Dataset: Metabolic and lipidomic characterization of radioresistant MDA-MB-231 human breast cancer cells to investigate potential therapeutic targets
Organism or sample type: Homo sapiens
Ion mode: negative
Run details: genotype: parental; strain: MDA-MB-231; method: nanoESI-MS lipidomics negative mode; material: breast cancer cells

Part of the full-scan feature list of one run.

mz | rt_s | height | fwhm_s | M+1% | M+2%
611.2 | 105 | 5.8e3 | 4 | - | -
591.6 | 105 | 2.8e3 | 6 | - | -
749.5 | 105 | 2.6e3 | 3 | - | -
821.5 | 105 | 2.4e3 | 6 | - | -
596.2 | 105 | 5.3e3 | 9 | - | -
616.1 | 105 | 5.1e3 | 10 | - | -
599.9 | 105 | 2.5e3 | 6 | - | -
761.4 | 105 | 5.5e3 | 9 | - | -
534.2 | 105 | 5.5e3 | 7 | - | -
534.0 | 105 | 3.6e3 | 3 | - | -
1038.5 | 105 | 3.0e3 | 13 | - | -
1065.3 | 105 | 3.0e3 | 7 | - | -
630.7 | 105 | 2.9e3 | 2 | - | -
599.2 | 105 | 2.5e3 | 1 | - | -
789.3 | 105 | 5.0e3 | 3 | - | -
551.3 | 105 | 2.9e3 | 7 | - | -
840.6 | 105 | 2.5e3 | 2 | - | -
550.1 | 105 | 4.9e3 | 7 | - | -
836.6 | 105 | 4.6e3 | 9 | - | -
606.6 | 105 | 4.4e3 | 4 | - | -
510.8 | 105 | 4.3e3 | 2 | - | -
576.0 | 105 | 3.2e3 | 7 | - | -
579.0 | 105 | 3.0e3 | 8 | - | -
844.5 | 105 | 2.8e3 | 5 | - | -
777.6 | 105 | 2.7e3 | 3 | - | -
1069.3 | 105 | 2.5e3 | 2 | - | -
864.6 | 105 | 3.9e3 | 6 | 56 | -
639.9 | 105 | 3.5e3 | 2 | - | -
831.8 | 105 | 3.5e3 | 17 | - | -
836.2 | 105 | 2.9e3 | 1 | - | -
1042.1 | 105 | 2.4e3 | 1 | - | -
621.1 | 105 | 2.4e3 | 8 | - | -
889.5 | 105 | 3.3e3 | 2 | - | -
631.1 | 105 | 3.2e3 | 7 | - | -
597.5 | 105 | 2.5e3 | 3 | - | -
1036.7 | 105 | 2.5e3 | 4 | 99 | -
511.1 | 106 | 6.3e3 | 7 | - | -
612.5 | 106 | 4.8e3 | 17 | - | -
611.8 | 106 | 4.0e3 | 3 | - | -
810.6 | 106 | 3.4e3 | 5 | - | -
508.3 | 106 | 2.6e3 | 8 | - | -
592.8 | 106 | 2.4e3 | 3 | - | -
615.7 | 106 | 4.3e3 | 2 | - | -
630.8 | 106 | 3.9e3 | 12 | - | -
614.1 | 106 | 3.8e3 | 13 | - | -
1040.7 | 106 | 3.3e3 | 5 | - | -
775.5 | 106 | 3.0e3 | 7 | - | -
819.4 | 106 | 3.0e3 | 8 | - | -
774.7 | 106 | 2.6e3 | 3 | - | -
836.7 | 106 | 5.1e3 | 2 | - | -
816.7 | 106 | 3.0e3 | 4 | - | -
1038.0 | 106 | 2.7e3 | 4 | - | -
778.5 | 106 | 2.4e3 | 4 | 52 | -
583.6 | 106 | 5.0e3 | 2 | - | -
567.1 | 106 | 4.3e3 | 4 | - | -
508.8 | 106 | 5.6e3 | 2 | - | -
509.4 | 106 | 5.1e3 | 3 | - | -
590.0 | 106 | 3.5e3 | 9 | - | -
600.5 | 106 | 2.4e3 | 3 | - | -
610.1 | 106 | 5.9e3 | 1 | - | -
888.6 | 106 | 4.1e3 | 6 | 71 | -
550.2 | 106 | 3.7e3 | 7 | - | -
630.4 | 106 | 2.9e3 | 3 | - | -
859.6 | 106 | 2.5e3 | 6 | - | -
718.6 | 106 | 5.4e3 | 6 | - | -
607.2 | 106 | 4.6e3 | 2 | - | -
805.7 | 106 | 3.3e3 | 2 | - | -
819.4 | 106 | 3.3e3 | 1 | 69 | -
792.3 | 106 | 2.9e3 | 9 | - | -
837.6 | 106 | 2.5e3 | 3 | - | -
1034.5 | 106 | 2.4e3 | 7 | 88 | -
863.7 | 106 | 5.9e3 | 6 | - | -
595.2 | 106 | 5.1e3 | 4 | - | -
540.0 | 106 | 3.5e3 | 6 | - | -
539.3 | 107 | 5.3e3 | 2 | - | -
758.0 | 107 | 5.2e3 | 12 | - | -
835.1 | 107 | 2.8e3 | 4 | - | -
830.5 | 107 | 2.6e3 | 10 | - | -
1015.6 | 107 | 2.4e3 | 3 | - | -
511.3 | 107 | 4.8e3 | 1 | - | -
591.2 | 107 | 3.5e3 | 13 | - | -
557.9 | 107 | 3.3e3 | 3 | - | -
1086.7 | 107 | 3.0e3 | 6 | - | -
640.1 | 107 | 2.8e3 | 10 | - | -
732.2 | 107 | 2.7e3 | 10 | - | -
1013.6 | 107 | 2.6e3 | 4 | - | -
831.9 | 107 | 2.4e3 | 2 | - | -
721.5 | 107 | 2.4e3 | 4 | - | -
569.2 | 107 | 3.4e3 | 11 | 44 | -
549.2 | 107 | 2.9e3 | 6 | - | -
843.6 | 107 | 2.4e3 | 2 | - | -
1041.8 | 107 | 2.3e3 | 4 | - | -
836.5 | 107 | 5.1e3 | 4 | - | -
732.0 | 107 | 2.7e3 | 4 | - | -
818.4 | 107 | 5.6e3 | 3 | 67 | -
835.7 | 107 | 5.3e3 | 6 | - | -
567.1 | 107 | 4.8e3 | 8 | - | -
596.4 | 107 | 4.3e3 | 2 | - | -
581.1 | 107 | 3.2e3 | 10 | - | -
1066.7 | 107 | 3.1e3 | 10 | - | -
784.4 | 107 | 4.2e3 | 6 | - | -
589.1 | 107 | 3.8e3 | 3 | - | -
633.0 | 107 | 3.3e3 | 6 | - | -
1039.4 | 107 | 2.8e3 | 8 | - | -
886.7 | 107 | 6.0e3 | 4 | - | -
790.4 | 107 | 5.6e3 | 8 | 52 | -
510.1 | 107 | 3.4e3 | 12 | - | -
632.3 | 107 | 3.3e3 | 14 | - | -
1087.6 | 107 | 2.4e3 | 3 | 77 | -
659.6 | 107 | 2.4e3 | 3 | - | -
608.0 | 107 | 6.0e3 | 4 | - | -
588.8 | 107 | 5.1e3 | 6 | - | -
533.4 | 107 | 2.9e3 | 3 | - | -
633.3 | 107 | 2.6e3 | 3 | - | -
648.9 | 107 | 2.3e3 | 5 | - | -
748.6 | 108 | 4.8e3 | 8 | 59 | -
592.3 | 108 | 3.9e3 | 2 | - | -
750.6 | 108 | 3.3e3 | 7 | - | -
864.8 | 108 | 3.1e3 | 2 | - | -
616.8 | 108 | 2.8e3 | 3 | - | -
509.2 | 108 | 5.7e3 | 1 | - | -
568.3 | 108 | 5.5e3 | 4 | - | -
616.1 | 108 | 5.1e3 | 4 | - | -
776.6 | 108 | 4.1e3 | 4 | 48 | -
1039.7 | 108 | 2.5e3 | 2 | - | -
844.5 | 108 | 2.4e3 | 5 | - | -
583.3 | 108 | 6.0e3 | 5 | - | -
606.4 | 108 | 3.6e3 | 3 | - | -
576.4 | 108 | 2.4e3 | 2 | - | -
784.1 | 108 | 4.0e3 | 1 | - | -
615.1 | 108 | 3.5e3 | 7 | - | -
719.6 | 108 | 3.3e3 | 7 | 50 | -
540.4 | 108 | 2.6e3 | 2 | - | -
861.6 | 108 | 4.6e3 | 5 | - | -
558.3 | 108 | 4.6e3 | 1 | - | -
582.2 | 108 | 3.8e3 | 1 | - | -
805.6 | 108 | 3.7e3 | 1 | - | -
1040.4 | 108 | 3.0e3 | 8 | - | -
911.6 | 108 | 2.8e3 | 4 | - | -
1042.6 | 108 | 2.8e3 | 14 | 74 | -
1088.5 | 108 | 2.5e3 | 5 | - | -
816.4 | 108 | 2.4e3 | 10 | - | -
568.2 | 108 | 4.7e3 | 1 | - | -
612.5 | 108 | 4.1e3 | 2 | - | -
806.5 | 108 | 3.9e3 | 8 | - | -
1012.5 | 108 | 2.5e3 | 13 | - | -
534.2 | 108 | 6.4e3 | 6 | - | -
609.7 | 108 | 5.8e3 | 9 | - | -
748.8 | 108 | 4.8e3 | 1 | 73 | -
592.4 | 108 | 3.5e3 | 3 | - | -
596.2 | 109 | 6.0e3 | 6 | 43 | -
606.8 | 109 | 5.1e3 | 4 | - | -
758.4 | 109 | 4.7e3 | 6 | - | -
510.3 | 109 | 4.1e3 | 12 | - | -
834.6 | 109 | 3.8e3 | 13 | - | -
783.8 | 109 | 3.4e3 | 4 | - | -
804.5 | 109 | 3.0e3 | 7 | - | -
640.1 | 109 | 2.4e3 | 1 | - | -
556.5 | 109 | 3.2e3 | 2 | - | -
634.2 | 109 | 2.5e3 | 4 | - | -
532.7 | 109 | 2.4e3 | 5 | - | -
613.0 | 109 | 4.4e3 | 10 | - | -
593.5 | 109 | 4.2e3 | 3 | - | -
888.8 | 109 | 3.3e3 | 2 | - | -
889.8 | 109 | 3.2e3 | 4 | - | -
757.5 | 109 | 2.8e3 | 5 | - | -
831.8 | 109 | 2.4e3 | 1 | - | -
613.0 | 109 | 5.2e3 | 9 | - | -
861.7 | 109 | 3.5e3 | 3 | - | -
580.3 | 109 | 3.2e3 | 3 | - | -
792.5 | 109 | 3.0e3 | 11 | - | -
833.4 | 109 | 2.8e3 | 2 | - | -
791.5 | 109 | 2.7e3 | 5 | - | -
592.2 | 109 | 4.0e3 | 8 | - | -
810.3 | 109 | 3.7e3 | 11 | - | -
837.7 | 109 | 3.4e3 | 2 | - | -
749.5 | 109 | 2.9e3 | 4 | - | -
812.5 | 109 | 2.8e3 | 7 | - | -
618.4 | 109 | 2.7e3 | 4 | - | -
884.7 | 109 | 2.5e3 | 3 | - | -
615.4 | 109 | 2.5e3 | 2 | - | -
577.2 | 109 | 2.4e3 | 7 | - | -
773.6 | 109 | 2.4e3 | 13 | - | -
863.7 | 109 | 6.0e3 | 3 | - | -
807.3 | 109 | 5.4e3 | 5 | - | -
595.3 | 109 | 5.0e3 | 3 | - | -
888.6 | 109 | 3.8e3 | 6 | - | -
775.6 | 109 | 3.6e3 | 8 | - | -
810.5 | 109 | 3.5e3 | 7 | - | -
719.6 | 109 | 3.2e3 | 4 | - | -
746.6 | 109 | 2.8e3 | 11 | - | -
550.6 | 109 | 2.8e3 | 7 | - | -
649.0 | 109 | 2.3e3 | 11 | - | -
789.3 | 109 | 6.1e3 | 8 | - | -
790.7 | 109 | 3.4e3 | 1 | - | -
722.5 | 109 | 3.4e3 | 1 | - | -
766.5 | 109 | 3.0e3 | 6 | - | -
774.4 | 109 | 2.9e3 | 1 | - | -
640.3 | 109 | 2.8e3 | 9 | - | -
804.5 | 109 | 2.5e3 | 4 | - | -
